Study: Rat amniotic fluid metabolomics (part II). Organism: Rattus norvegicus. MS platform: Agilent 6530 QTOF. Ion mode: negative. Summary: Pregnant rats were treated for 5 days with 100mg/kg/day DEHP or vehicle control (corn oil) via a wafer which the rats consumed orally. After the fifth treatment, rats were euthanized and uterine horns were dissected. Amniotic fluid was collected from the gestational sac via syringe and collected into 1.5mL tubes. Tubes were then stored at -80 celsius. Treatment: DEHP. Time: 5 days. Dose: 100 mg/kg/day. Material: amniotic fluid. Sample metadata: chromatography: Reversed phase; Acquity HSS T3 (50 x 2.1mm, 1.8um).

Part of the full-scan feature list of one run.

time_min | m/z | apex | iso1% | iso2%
0.69 | 279.039 | 2.0e4 | - | -
0.69 | 87.010 | 1.9e4 | - | -
0.69 | 144.968 | 1.5e4 | - | -
0.69 | 101.025 | 1.4e4 | - | -
0.69 | 202.973 | 8.4e3 | - | -
0.69 | 146.966 | 6.6e3 | - | -
0.69 | 202.927 | 5.8e3 | - | -
0.70 | 174.041 | 2.4e4 | - | -
0.70 | 197.808 | 8.4e4 | 2 | 48
0.70 | 195.811 | 6.8e4 | 2 | -
0.70 | 270.960 | 4.6e4 | 8 | 32
0.70 | 175.026 | 1.7e4 | - | -
0.70 | 386.877 | 9.5e3 | - | -
0.70 | 388.875 | 9.2e3 | 12 | 36
0.70 | 308.933 | 7.2e3 | - | -
0.71 | 191.020 | 7.7e5 | 7 | 2
0.71 | 248.978 | 7.3e4 | 9 | 32
0.71 | 405.029 | 6.8e4 | 12 | 4
0.71 | 427.011 | 3.8e4 | 14 | -
0.71 | 448.993 | 2.6e4 | 13 | -
0.71 | 330.916 | 1.5e4 | - | -
0.71 | 619.038 | 1.1e4 | - | -
0.71 | 506.952 | 1.0e4 | 18 | 39
0.71 | 641.020 | 9.6e3 | - | -
0.71 | 306.936 | 9.2e3 | - | -
0.71 | 201.802 | 8.1e3 | - | -
0.71 | 663.002 | 7.2e3 | - | -
0.71 | 684.984 | 5.4e3 | - | -
0.72 | 328.918 | 2.0e4 | - | -
0.74 | 260.023 | 1.0e4 | - | -
0.74 | 145.060 | 7.1e3 | - | -
0.75 | 147.029 | 1.1e4 | - | -
0.76 | 148.042 | 1.2e4 | - | -
0.77 | 129.019 | 9.4e3 | - | -
0.78 | 213.888 | 5.7e3 | - | -
0.79 | 166.014 | 1.1e4 | - | -
0.79 | 204.942 | 5.9e3 | - | -
0.79 | 115.004 | 5.2e3 | - | -
0.80 | 146.982 | 6.0e4 | 4 | 34
0.80 | 281.038 | 5.5e3 | - | -
0.80 | 269.087 | 2.9e4 | 12 | 3
0.80 | 258.996 | 1.3e4 | - | -
0.80 | 313.051 | 1.3e4 | - | -
0.80 | 208.973 | 1.1e4 | 6 | 8
0.81 | 201.038 | 1.3e5 | 7 | -
0.81 | 125.001 | 3.1e4 | - | -
0.81 | 126.998 | 1.1e4 | - | -
0.82 | 89.025 | 7.9e5 | 3 | 1
0.82 | 187.042 | 1.4e5 | 7 | 2
0.82 | 179.056 | 5.3e4 | 9 | -
0.82 | 186.044 | 3.5e4 | - | -
0.82 | 307.035 | 6.3e3 | - | -
0.83 | 352.063 | 7.2e3 | - | -
0.84 | 240.049 | 4.4e4 | 11 | -
0.84 | 308.098 | 2.4e4 | - | -
0.84 | 173.009 | 1.8e4 | - | -
0.84 | 155.009 | 1.1e4 | 7 | -
0.84 | 146.046 | 8.5e3 | - | -
0.84 | 298.007 | 6.6e3 | 13 | 36
0.85 | 128.036 | 7.6e5 | 6 | 1
0.85 | 257.078 | 5.3e4 | 12 | -
0.85 | 218.067 | 1.7e4 | - | -
0.85 | 337.019 | 1.3e4 | - | -
0.85 | 187.991 | 1.2e4 | - | -
0.85 | 247.987 | 1.1e4 | - | -
0.85 | 430.084 | 7.2e3 | - | -
0.85 | 280.060 | 6.1e3 | - | -
0.85 | 243.959 | 5.9e3 | - | -
0.85 | 391.071 | 5.7e3 | - | -
0.85 | 394.978 | 5.4e3 | - | -
0.85 | 185.994 | 3.5e4 | - | -
0.85 | 164.012 | 1.7e4 | - | -
0.86 | 372.105 | 2.9e4 | 15 | -
0.86 | 131.044 | 7.2e3 | - | -
0.87 | 112.986 | 1.3e4 | - | -
0.87 | 112.040 | 1.2e4 | - | -
0.87 | 116.071 | 9.7e3 | - | -
0.87 | 190.019 | 9.3e3 | - | -
0.90 | 216.040 | 5.3e3 | - | -
0.90 | 145.015 | 3.1e4 | - | -
0.90 | 180.066 | 1.9e4 | 13 | -
0.90 | 281.043 | 1.7e4 | 16 | 16
0.90 | 243.062 | 1.6e4 | - | -
0.90 | 157.012 | 1.2e4 | - | -
0.91 | 148.043 | 1.8e4 | 17 | -
0.91 | 111.019 | 9.2e3 | - | -
0.91 | 346.056 | 7.2e3 | - | -
0.94 | 189.040 | 1.5e5 | - | -
0.96 | 88.989 | 5.3e5 | 3 | 1
0.96 | 214.990 | 2.1e4 | - | -
0.96 | 160.019 | 1.5e4 | - | -
0.96 | 124.961 | 1.2e4 | - | -
0.96 | 216.987 | 7.8e3 | - | -
0.96 | 333.051 | 7.8e3 | - | -
0.96 | 237.990 | 6.1e3 | - | -
0.96 | 383.082 | 6.0e3 | - | -
0.96 | 133.010 | 5.3e3 | - | -
0.97 | 278.996 | 5.4e4 | 13 | 33
0.97 | 150.985 | 1.9e4 | 9 | -
0.97 | 134.990 | 1.7e4 | 7 | 5
